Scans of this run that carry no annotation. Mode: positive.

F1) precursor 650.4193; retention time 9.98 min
647.469:100 648.471:80 650.417:21

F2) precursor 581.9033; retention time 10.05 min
133.086:72 144.075:30 166.089:29 188.099:24 283.264:100 284.266:30 369.356:44 377.213:38 421.239:37

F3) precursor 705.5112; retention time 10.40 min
705.511:100

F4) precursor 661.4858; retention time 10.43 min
661.486:100

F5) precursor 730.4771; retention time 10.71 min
133.086:6 144.077:10 166.091:8 177.114:7 221.137:4 333.187:4 377.222:4 730.475:100

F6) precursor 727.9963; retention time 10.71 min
133.087:67 144.078:100 166.088:40 177.114:84 188.104:40 210.117:31 333.183:43 377.217:39 421.240:37

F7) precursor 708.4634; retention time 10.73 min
133.087:7 144.079:6 166.091:8 188.101:4 232.130:3 377.207:3 708.464:100

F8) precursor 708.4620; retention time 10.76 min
133.086:4 144.077:6 166.090:4 177.116:3 188.102:5 708.461:100

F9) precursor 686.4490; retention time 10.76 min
133.085:5 144.076:7 166.090:6 177.115:9 188.101:3 333.188:3 686.448:100

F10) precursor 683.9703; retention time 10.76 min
117.092:21 133.087:73 144.078:49 155.103:22 166.090:55 177.113:100 188.105:49 199.093:27 210.115:26 221.138:35 232.130:33 333.185:33 377.214:77 393.211:24 419.225:33 421.240:69 485.336:21

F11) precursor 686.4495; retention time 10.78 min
133.086:3 144.078:4 166.088:3 188.102:2 210.119:2 221.140:2 377.209:3 529.366:2 686.449:100

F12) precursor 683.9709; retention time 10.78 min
133.086:92 144.077:97 166.089:54 177.113:100 178.115:48 188.102:73 210.117:43 221.137:53 333.185:50 377.217:46 419.219:45 421.244:34

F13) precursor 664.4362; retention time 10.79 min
133.087:3 134.089:2 144.079:5 145.077:2 166.090:3 377.213:3 613.343:2 664.436:100

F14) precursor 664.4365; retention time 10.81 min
133.086:5 144.079:3 166.091:2 177.109:4 188.104:4 210.117:2 221.140:2 232.128:2 289.162:2 333.187:3 375.197:2 377.215:3 421.239:2 657.364:2 662.485:2 664.436:100

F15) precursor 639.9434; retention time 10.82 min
117.093:22 133.088:91 144.077:100 166.090:63 177.113:95 188.105:36 221.139:36 232.133:34 243.123:22 333.191:54 336.254:36 377.219:41 421.242:58

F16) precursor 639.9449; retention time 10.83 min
133.087:66 134.089:21 144.076:74 166.090:100 177.112:67 188.098:29 210.119:30 221.141:26 333.188:27 377.213:27 419.226:19 421.238:39 429.285:23 515.355:18

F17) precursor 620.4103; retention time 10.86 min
133.088:6 144.076:4 166.089:5 177.114:4 178.117:2 188.104:2 265.160:2 289.159:2 333.187:2 377.212:3 413.281:1 485.343:2 613.344:2 617.447:2 620.409:100

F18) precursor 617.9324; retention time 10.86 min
133.087:100 144.077:82 166.090:81 177.112:76 188.103:37 221.139:34 265.164:26 289.162:25 333.188:43 349.182:29 377.215:65 421.240:39 422.239:28 455.335:26 463.243:21 569.316:23 613.340:36 615.443:79

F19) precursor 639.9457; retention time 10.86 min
124.079:41 133.087:100 144.078:37 166.091:47 177.117:65 188.101:55 333.182:47 413.294:38

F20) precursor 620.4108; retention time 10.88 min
133.088:6 144.077:5 166.091:5 177.115:6 188.103:3 243.116:2 333.186:3 377.213:2 614.347:3 620.409:100

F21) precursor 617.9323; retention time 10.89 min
133.088:83 144.078:67 166.089:66 177.115:100 188.102:59 221.137:50 232.124:33 377.215:52 419.221:47 421.241:77 465.268:28 613.344:32 615.441:60

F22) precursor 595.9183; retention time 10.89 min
102.069:30 133.087:86 144.077:100 166.090:72 177.111:55 188.105:52 221.139:35 289.162:63 333.185:41 377.209:69

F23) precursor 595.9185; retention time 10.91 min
122.067:40 133.087:100 144.077:68 166.091:59 177.112:72 188.100:34 221.137:61 232.130:36 331.174:32 333.191:62 377.212:51

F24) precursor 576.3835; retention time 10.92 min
133.086:7 166.086:8 177.110:4 377.210:5 576.381:100

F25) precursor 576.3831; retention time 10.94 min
133.085:7 144.077:7 166.092:7 177.113:5 221.137:5 289.162:3 333.186:5 377.210:4 378.214:5 421.232:4 569.306:4 576.383:100

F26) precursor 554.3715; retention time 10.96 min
133.086:5 144.077:5 166.090:5 177.113:5 188.103:3 221.145:3 283.261:3 333.187:3 377.221:6 421.242:3 554.370:100

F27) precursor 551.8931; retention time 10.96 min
102.066:34 133.086:90 144.077:74 166.090:62 177.112:100 179.121:28 221.141:31 377.214:46 421.235:31

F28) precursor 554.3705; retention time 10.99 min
133.087:3 144.076:3 166.092:5 177.113:5 221.141:3 377.212:3 421.238:3 441.307:3 525.288:4 554.370:100

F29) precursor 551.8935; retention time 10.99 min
133.087:100 144.077:94 166.092:95 177.113:94 210.116:46 377.207:56 421.245:42 422.248:41 471.318:56 525.278:45

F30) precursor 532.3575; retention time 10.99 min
133.087:9 144.079:5 221.141:4 333.187:3 377.212:5 421.244:4 532.357:100

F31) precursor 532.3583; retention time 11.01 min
133.087:9 134.091:3 144.077:6 166.090:3 177.114:5 188.103:4 333.191:3 377.212:4 422.255:2 525.286:4 526.291:2 532.358:100

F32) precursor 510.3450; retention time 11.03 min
133.088:6 144.078:10 177.114:8 510.343:100

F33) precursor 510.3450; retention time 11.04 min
133.088:4 144.078:4 166.091:3 177.114:3 210.113:2 221.135:2 333.190:2 377.216:3 481.262:2 510.345:100

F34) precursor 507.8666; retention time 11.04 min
133.086:100 144.077:36 177.114:88 188.104:40 221.138:62 419.230:38 421.239:58 457.324:29 481.266:58

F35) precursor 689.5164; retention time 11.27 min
689.515:100

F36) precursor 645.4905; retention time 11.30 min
645.491:100

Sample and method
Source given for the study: Homo sapiens
Mass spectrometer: maXis
Material: child mattress dust
Health: asthma
Data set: Mattress Dust
